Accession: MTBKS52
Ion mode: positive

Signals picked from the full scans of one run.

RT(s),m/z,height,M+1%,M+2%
242,443.142,2.0e1,-,-
242,546.286,7.0e0,-,-
242,145.931,1.1e1,-,-
243,416.237,3.6e1,-,-
243,592.619,3.5e1,-,-
243,1976.510,3.2e1,-,-
243,330.556,2.6e1,-,-
243,584.122,2.5e1,-,-
243,659.097,1.8e1,-,-
244,1151.293,3.8e1,-,-
244,563.686,9.9e0,-,-
244,1186.223,1.7e1,-,-
244,729.217,7.1e0,-,-
245,1295.205,3.4e1,-,-
246,322.181,2.5e1,-,-
246,401.154,1.2e1,-,-
246,112.016,9.0e0,-,-
247,169.052,2.5e1,-,-
247,582.167,2.2e1,-,-
247,110.018,1.0e1,-,-
248,130.971,3.1e1,-,-
248,970.214,9.1e0,-,-
249,1184.243,4.2e1,-,-
249,141.058,2.9e1,-,-
249,805.199,2.2e1,-,-
249,1151.304,2.2e1,-,-
249,900.162,9.1e0,-,-
250,591.603,1.9e1,-,-
250,618.573,1.6e1,-,-
250,603.119,2.5e1,-,-
251,669.050,7.1e0,-,-
251,155.072,6.7e0,-,-
251,665.081,2.3e1,-,-
252,102.095,5.1e0,-,-
252,158.000,9.6e0,-,-
252,171.990,7.1e0,-,-
253,113.967,3.6e1,-,-
253,721.144,6.1e0,-,-
254,757.221,3.7e1,-,-
254,177.057,2.6e1,-,-
